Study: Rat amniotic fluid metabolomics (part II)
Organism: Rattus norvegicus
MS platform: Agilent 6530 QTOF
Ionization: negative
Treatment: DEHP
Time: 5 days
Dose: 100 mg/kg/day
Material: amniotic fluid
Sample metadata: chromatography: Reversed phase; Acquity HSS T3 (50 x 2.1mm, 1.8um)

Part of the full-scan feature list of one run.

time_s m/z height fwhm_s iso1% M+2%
1361 449.318 8.7e2 11 - -
1362 439.207 3.6e3 3 - -
1362 401.289 3.4e3 3 - -
1362 422.132 3.3e3 2 - -
1362 735.412 3.2e3 3 39 -
1362 432.165 3.0e3 2 - -
1362 734.417 3.0e3 3 - -
1362 691.417 2.1e3 3 55 -
1362 431.106 2.1e3 3 - -
1362 709.402 2.0e3 2 - -
1362 699.372 1.8e3 2 - -
1362 569.167 1.7e3 2 - -
1362 690.399 1.5e3 2 - -
1362 491.161 1.5e3 3 - -
1362 655.132 1.1e3 3 - -
1362 563.142 1.1e3 3 - -
1362 441.136 4.0e3 3 - -
1362 605.455 2.7e3 2 - -
1362 711.412 2.6e3 3 - -
1362 710.416 2.1e3 2 - -
1362 431.180 1.5e3 2 - -
1362 685.398 1.4e3 3 - -
1362 631.136 9.7e2 5 - -
1363 477.181 3.9e3 3 38 -
1363 337.191 3.3e3 3 - -
1363 417.135 3.1e3 3 - -
1363 419.136 2.8e3 2 - -
1363 315.210 2.7e3 3 - -
1363 452.182 2.7e3 2 - -
1363 325.237 2.6e3 3 - -
1363 408.160 2.5e3 3 - -
1363 380.161 2.3e3 3 - -
1363 431.316 2.2e3 4 43 -
1363 545.166 1.7e3 3 39 -
1363 398.135 1.6e3 3 - -
1363 407.106 1.3e3 3 - -
1363 399.156 1.3e3 3 - -
1363 661.396 1.2e3 3 - -
1363 495.146 1.1e3 5 - -
1363 419.314 1.1e3 7 - -
1363 643.421 9.5e2 2 - -
1363 613.151 1.3e3 4 - -
1364 469.269 1.7e3 16 26 -
1364 128.881 1.2e3 9 - -
1364 313.169 1.7e3 7 - -
1364 556.338 8.6e2 3 - -
1365 433.331 3.2e3 4 - -
1365 501.318 1.7e3 3 - -
1365 446.209 1.4e3 12 - -
1365 394.287 1.3e3 6 - -
1365 115.953 1.1e3 7 - -
1365 149.919 1.0e3 5 - -
1365 414.887 8.7e2 3 - -
1365 502.160 2.5e3 2 - -
1365 498.186 1.7e3 8 - -
1365 804.419 1.4e3 10 - -
1365 159.948 1.3e3 6 - -
1365 446.903 1.2e3 6 - -
1365 316.945 1.1e3 8 - -
1365 184.905 9.7e2 7 - -
1365 104.954 9.3e2 7 - -
1365 328.895 8.9e2 5 - -
1366 378.918 2.1e3 7 - -
1366 474.212 1.6e3 5 - -
1366 508.875 1.2e3 6 - -
1366 205.840 1.0e3 6 - -
1366 368.888 9.2e2 6 - -
1366 192.928 2.5e3 7 - -
1366 518.154 2.2e3 6 - -
1366 506.136 1.5e3 8 51 73
1366 492.119 1.2e3 8 - -
1366 194.924 1.2e3 9 - -
1366 135.900 1.2e3 5 - -
1366 232.917 1.1e3 6 - -
1366 494.108 1.1e3 6 - -
1366 419.318 9.1e2 5 - -
1366 818.438 8.6e2 5 - -
1367 445.206 2.7e3 20 - -
1367 163.898 2.6e3 7 - -
1367 504.156 1.9e3 22 - -
1367 138.895 1.7e3 7 - -
1367 173.958 1.6e3 7 - -
1367 802.424 1.6e3 7 68 -
1367 171.139 1.2e3 8 - -
1367 812.470 1.1e3 13 58 81
1367 174.870 9.2e2 6 - -
1367 482.877 8.9e2 5 - -
1367 466.183 8.6e2 5 - -
1367 129.937 2.9e3 6 - -
1367 304.913 2.5e3 6 - -
1367 431.191 1.0e3 8 - -
1367 481.191 9.6e2 2 - -
1367 810.526 8.5e2 7 - -
1368 398.233 2.3e3 3 - -
1368 372.901 1.7e3 7 - -
1368 440.889 1.5e3 7 - -
1368 498.191 1.2e3 4 - -
1368 162.932 9.6e2 10 - -
1368 179.056 1.1e3 29 - -
1368 457.143 8.8e2 5 - -
